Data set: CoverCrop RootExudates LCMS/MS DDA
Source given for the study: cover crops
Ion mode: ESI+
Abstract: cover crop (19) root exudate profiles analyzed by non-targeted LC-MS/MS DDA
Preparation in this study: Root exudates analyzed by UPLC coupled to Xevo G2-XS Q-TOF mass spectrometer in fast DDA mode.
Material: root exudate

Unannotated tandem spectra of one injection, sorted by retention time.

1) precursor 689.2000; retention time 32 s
689.1935[100]
676.9798[7]
672.2386[6]
643.8913[6]
631.1092[6]
618.7114[6]
594.8222[8]
565.1038[12]
558.0957[8]
553.9782[7]
524.0262[6]
520.6240[30]
517.0755[8]
508.9031[7]
508.0461[6]
480.8940[6]
466.1136[8]
438.9610[6]
423.0788[6]
408.1371[6]
392.0007[8]
375.0615[7]
373.6917[11]
348.1181[9]
274.9954[10]
229.0638[11]
218.0973[7]
97.0322[12]

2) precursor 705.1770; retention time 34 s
705.1839[100]
660.1054[3]
659.1246[6]
555.9575[5]
539.1249[5]
527.9015[4]
527.0704[5]
462.9163[5]
442.2153[4]
438.1264[4]
426.1113[3]
390.1138[4]
364.1366[4]
355.0824[7]
338.9214[3]
230.9127[4]
85.0313[7]

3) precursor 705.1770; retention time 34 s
705.1865[100]
650.7931[5]
646.7794[5]
621.3946[4]
562.0931[4]
556.9110[7]
536.9682[5]
489.0526[4]
480.9972[4]
444.0229[3]
208.0871[4]
138.0619[3]
104.1064[3]

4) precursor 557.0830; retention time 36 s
495.1168[7]
481.1008[4]
480.0802[16]
479.0684[9]
467.1071[4]
421.0698[23]
396.6787[7]
390.0580[7]
390.0385[8]
389.0382[100]
376.0004[3]
354.0763[6]
329.0222[9]
291.0300[4]
262.1357[3]
255.0906[7]
234.0891[4]
170.9999[5]
164.0843[3]
143.0704[4]

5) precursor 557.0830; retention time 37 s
539.0019[6]
516.1068[6]
511.1108[7]
497.0998[5]
479.0684[12]
449.0583[8]
438.0923[5]
421.0713[17]
405.0796[10]
403.0548[5]
394.9770[4]
390.1147[5]
390.0598[5]
390.0421[17]
389.0419[100]
379.0410[11]
365.1087[5]
347.0764[5]
346.0511[5]
330.0050[5]
329.0962[7]
329.0155[8]
288.0003[5]
281.0082[5]
253.0533[5]
244.1549[5]
170.9973[9]
112.1163[4]

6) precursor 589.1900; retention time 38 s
529.1714[8]
483.1125[8]
423.0826[62]
398.1832[14]
376.0738[13]
353.0876[7]
329.0210[16]
325.1265[44]
308.1234[9]
307.1125[7]
289.3306[9]
286.0670[7]
282.1131[6]
235.0964[11]
235.0129[9]
229.0789[6]
193.0806[100]
175.0719[12]
157.0540[11]
150.0871[6]
150.0726[12]
145.0520[9]
133.0497[6]
116.1145[7]
115.0378[25]
114.0603[6]
85.0286[6]
84.0414[6]

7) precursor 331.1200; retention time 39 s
272.1183[8]
268.0194[8]
261.1548[6]
254.8711[13]
217.0072[6]
215.0580[6]
213.1566[7]
210.8805[7]
204.9869[9]
201.1017[5]
200.1376[5]
169.9594[5]
168.9814[7]
158.9969[9]
155.0209[6]
149.1859[6]
139.0717[100]
132.0642[5]
127.0779[35]
127.0716[38]
125.0643[6]
121.0614[5]
107.0499[9]
85.0519[7]

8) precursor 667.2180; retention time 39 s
631.0508[3]
622.0084[4]
584.1353[5]
578.1657[3]
577.1290[5]
577.0991[5]
481.0836[4]
444.9914[11]
433.0222[15]
392.0706[5]
391.0419[6]
385.0251[8]
325.1183[6]
325.1077[18]
267.0311[6]
247.0034[3]
239.0352[10]
235.0170[3]
164.1949[4]
164.0770[7]
164.0631[8]
163.0620[100]
162.0700[6]
162.0639[4]
145.0491[7]
145.0393[5]
127.0339[8]

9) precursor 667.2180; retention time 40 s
607.2065[6]
582.0901[6]
577.1282[7]
572.9823[5]
527.1544[6]
512.1050[6]
511.6125[6]
505.0907[6]
495.0858[7]
487.0600[6]
472.6995[7]
460.0380[7]
439.9850[6]
431.0673[7]
427.0269[6]
345.0786[6]
344.0987[6]
334.0447[8]
326.1028[5]
325.1084[5]
290.7904[7]
254.0065[6]
208.9895[7]
163.0630[100]
145.0530[11]

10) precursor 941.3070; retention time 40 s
833.0320[7]
762.2043[6]
709.1295[7]
645.6722[9]
549.0744[6]
528.1604[10]
527.1940[36]
527.1630[100]
527.1390[47]
438.1116[6]
437.1628[19]
437.1429[18]
437.1264[47]
263.0833[6]

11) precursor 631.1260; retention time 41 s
555.1326[15]
496.0941[15]
495.1031[100]
482.5552[5]
479.1229[5]
465.0872[6]
447.0855[4]
437.1358[3]
435.0866[10]
433.0593[11]
423.9544[3]
423.0773[4]
381.0569[4]
377.0796[6]
367.0539[3]
363.0637[4]
360.0370[3]
359.0261[9]
349.0927[5]
341.0388[3]
311.0443[3]
303.0339[6]
291.0466[6]
272.0788[7]
265.1376[3]
243.0292[5]
241.0360[4]
236.0214[4]

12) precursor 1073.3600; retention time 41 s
1073.3655[13]
1038.8849[3]
1037.2380[2]
1029.3113[3]
1029.1914[3]
983.2406[3]
895.2397[3]
891.1084[3]
800.6968[3]
770.1179[3]
728.3645[4]
659.0313[3]
570.1827[8]
569.1944[3]
569.1682[13]
528.1647[21]
528.1181[2]
527.2094[3]
527.1570[100]
517.2754[2]
407.1345[3]
407.0289[2]
360.1032[2]

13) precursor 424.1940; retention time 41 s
408.0490[6]
407.2311[6]
406.2077[32]
389.2103[5]
388.1998[6]
388.1544[6]
349.9413[6]
310.0822[6]
309.8228[13]
299.1268[7]
272.0012[8]
267.0232[14]
245.1618[11]
244.9961[6]
244.1559[100]
238.0910[6]
228.1569[6]
223.9779[7]
208.1406[8]
196.1326[6]
196.1049[8]
194.0644[5]
151.0592[9]
144.0720[6]
127.0413[5]
115.0463[14]
114.0219[9]
85.0303[6]

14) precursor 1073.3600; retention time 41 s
1073.3589[4]
1059.8087[11]
1029.2404[3]
942.0696[3]
905.5375[6]
905.0848[8]
800.7299[5]
671.7983[3]
649.2097[3]
570.2022[24]
570.1647[3]
569.1686[28]
529.0383[3]
528.1622[34]
527.1810[27]
527.1605[100]
490.5711[4]
421.1409[4]

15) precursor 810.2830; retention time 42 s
793.2866[22]
792.2814[100]
775.2863[10]
774.2691[47]
756.2529[9]
678.2456[5]
661.2595[5]
528.1959[5]
516.1492[6]
426.1176[9]
403.1291[6]
378.1413[7]
360.1143[5]
325.1296[16]
325.1121[54]
307.1030[8]
282.1113[7]
264.1065[48]
229.0761[15]
211.0701[12]
174.0874[6]
163.0699[15]
163.0593[50]
145.0476[9]
139.0431[8]
132.0654[13]
98.0333[5]
61.0400[5]

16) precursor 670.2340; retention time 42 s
653.2160[2]
620.5055[2]
585.1492[3]
570.0853[3]
500.1346[2]
491.1500[3]
424.1049[2]
365.1000[3]
349.0750[3]
348.0872[3]
333.1424[3]
325.1174[3]
273.1292[3]
124.0767[3]
124.0361[6]
108.0535[12]
107.0589[19]
107.0505[100]
107.0451[39]

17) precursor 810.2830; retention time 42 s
810.2919[100]
793.3000[7]
793.2806[21]
792.2847[89]
775.2753[6]
774.2756[33]
660.2511[8]
487.1747[9]
433.1360[6]
397.1372[7]
396.1557[13]
396.1380[8]
325.1135[66]
325.1026[24]
307.0987[7]
282.1224[13]
265.1174[16]
264.1099[24]
247.0902[6]
246.0998[8]
229.0983[5]
229.0716[7]
228.0835[17]
193.0790[10]
163.0646[54]
163.0538[19]
145.0418[5]
127.0401[6]

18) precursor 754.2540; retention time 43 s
455.1472[8]
324.1044[9]
323.1009[100]
306.0964[11]
305.0916[30]
288.0821[6]
287.0747[19]
283.1034[5]
273.0657[28]
273.0480[11]
269.0671[29]
265.0914[44]
256.0538[16]
255.0511[83]
245.0689[5]
237.0527[8]
233.0607[11]
229.0808[24]
229.0690[27]
211.0588[38]
150.0751[8]
141.0188[4]
133.0525[12]
132.0638[5]
129.0569[6]
115.0389[19]
97.0367[14]
97.0274[29]

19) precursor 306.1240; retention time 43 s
270.1302[10]
260.0856[10]
225.1414[5]
217.0313[5]
210.0992[6]
200.0922[5]
194.0782[14]
192.1071[5]
175.0795[7]
174.0802[6]
170.9901[6]
158.0793[11]
157.1038[6]
145.0608[8]
144.1086[33]
144.0996[30]
124.0823[20]
121.0781[6]
114.0552[10]
111.0457[6]
107.0433[6]
99.0411[5]
97.0335[6]
91.0581[5]
85.0847[12]
85.0654[7]
84.0826[100]
84.0783[44]

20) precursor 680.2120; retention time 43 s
671.1992[5]
605.2107[7]
323.0975[27]
305.0956[9]
305.0834[7]
289.1145[5]
287.0779[9]
273.0631[56]
269.0718[10]
269.0631[5]
267.0795[6]
265.0825[5]
256.0541[25]
255.0490[100]
236.0255[5]
234.0761[5]
231.0856[13]
211.0632[12]
191.0604[6]
191.0528[8]
183.0658[4]
177.0821[6]
173.0309[8]
149.0440[6]
133.0520[5]
129.0570[14]
115.0390[7]
97.0303[28]

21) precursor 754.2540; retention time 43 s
455.1440[18]
419.1191[10]
401.1128[14]
324.1067[8]
323.1178[8]
323.0974[100]
305.0923[27]
305.0805[7]
287.0795[24]
287.0710[11]
273.0673[56]
273.0591[18]
269.0608[20]
265.0938[49]
256.0547[14]
255.0583[63]
255.0485[63]
247.0927[8]
233.0688[15]
231.0880[8]
229.0710[72]
211.0639[48]
132.0627[7]
115.0422[36]
115.0360[23]
101.0264[7]
97.0370[11]
97.0276[20]

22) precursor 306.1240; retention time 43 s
288.1599[19]
270.1364[5]
252.1119[6]
246.1424[4]
216.0648[5]
201.0823[5]
195.1284[7]
187.0645[5]
185.9658[5]
174.0838[16]
159.0262[5]
157.0608[4]
155.0646[6]
154.0168[6]
153.0723[11]
144.9954[4]
144.1058[27]
144.0499[5]
142.0954[6]
141.0246[5]
115.0375[9]
113.0732[5]
112.1119[5]
104.9952[4]
98.0963[5]
85.0333[6]
84.0814[100]
84.0496[7]

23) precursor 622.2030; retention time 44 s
323.1126[16]
323.0974[16]
305.0854[22]
287.0702[12]
273.0626[19]
269.0683[20]
265.0942[13]
257.0682[5]
256.0542[8]
256.0443[10]
255.0515[100]
233.0734[5]
229.0683[17]
211.0711[11]
211.0605[34]
173.0457[13]
157.0459[8]
149.0506[7]
141.0249[7]
139.0359[5]
133.0575[6]
133.0461[6]
131.0487[6]
115.0443[20]
115.0362[5]
97.0347[19]
97.0280[18]
85.0332[21]

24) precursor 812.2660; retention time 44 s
592.1703[8]
582.1119[6]
419.1176[6]
401.1197[8]
324.0969[11]
323.1097[33]
323.0968[88]
305.0921[22]
305.0794[14]
287.0767[27]
275.0747[11]
273.0592[53]
269.0667[29]
265.0895[10]
255.0516[100]
237.0455[7]
237.0303[5]
233.0695[13]
229.0743[19]
215.0645[6]
211.0611[11]
149.0567[6]
145.0483[6]
141.0201[7]
115.0444[8]
115.0371[8]
97.0262[18]
85.0319[9]

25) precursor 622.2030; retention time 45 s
323.1054[5]
323.0911[13]
305.0915[5]
305.0787[4]
287.0779[13]
273.0706[6]
273.0572[8]
269.0688[9]
269.0554[4]
256.0571[8]
255.9964[5]
255.0497[100]
247.0855[8]
233.0765[5]
231.1024[4]
231.0898[5]
229.0669[6]
212.0639[5]
211.0606[21]
169.0536[4]
141.0202[3]
133.0504[13]
129.0526[7]
115.0397[40]
98.0348[8]
97.0321[13]
97.0258[9]
85.0316[5]

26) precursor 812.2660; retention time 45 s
445.1135[3]
324.1087[5]
324.0956[7]
323.1059[53]
323.0934[51]
305.0965[5]
305.0861[16]
287.0746[8]
275.0763[5]
274.0735[6]
273.0598[25]
269.0642[17]
265.1049[4]
265.0916[7]
256.0542[12]
255.0734[4]
255.0527[100]
247.0831[4]
234.0718[4]
231.0890[4]
229.0730[4]
212.0643[3]
211.0641[14]
163.0594[5]
129.0569[4]
115.0461[6]
115.0390[9]
97.0296[8]

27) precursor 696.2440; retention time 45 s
679.1559[4]
655.0453[4]
650.1769[8]
505.0042[5]
401.8768[4]
398.1451[3]
397.1329[7]
361.1287[4]
349.9951[3]
283.1240[4]
282.1285[6]
282.1185[6]
266.1062[7]
266.0927[8]
265.0916[45]
265.0832[20]
247.0950[10]
247.0786[10]
240.8693[3]
230.0863[9]
229.0714[100]
211.0726[26]
211.0600[40]
192.0900[5]
181.0585[3]
181.0474[3]
115.0398[20]
97.0273[16]

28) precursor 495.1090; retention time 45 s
478.2266[25]
477.1500[3]
451.0294[5]
441.8003[2]
435.1210[3]
435.0786[3]
406.1296[5]
388.0579[4]
363.0822[5]
345.0901[4]
306.0914[6]
305.0853[100]
287.0842[2]
256.1623[7]
232.1538[6]
216.1340[2]
214.1460[38]
212.1431[2]
196.1394[3]
189.0759[2]
173.0406[3]
155.0362[2]
150.1668[2]
142.1250[3]
115.0441[3]
73.0319[4]

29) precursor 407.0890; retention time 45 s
390.1908[48]
347.0502[38]
308.0966[37]
303.0586[68]
290.7273[41]
276.0585[30]
272.0347[32]
259.0688[32]
257.1421[29]
247.0998[29]
246.1429[95]
245.1580[33]
245.0629[29]
244.1651[100]
226.0315[29]
217.0997[37]
216.0081[57]
214.1413[30]
213.0025[52]
209.0789[32]
203.0542[29]
203.0056[29]
184.0579[30]
180.0861[33]
167.0436[32]
128.0572[38]
112.1174[35]
97.0268[38]

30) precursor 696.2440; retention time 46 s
547.2099[6]
501.5713[4]
457.1343[4]
414.1633[14]
397.1407[15]
397.1269[11]
396.0482[7]
361.1230[4]
305.0040[4]
282.1247[7]
266.0935[8]
265.0970[43]
265.0858[42]
264.1194[9]
247.0858[10]
246.1041[4]
230.0840[8]
230.0688[7]
229.0840[33]
229.0722[100]
217.0714[8]
211.0610[63]
150.0762[4]
133.0440[4]
115.0410[32]
97.0351[29]
97.0270[29]
69.0359[7]
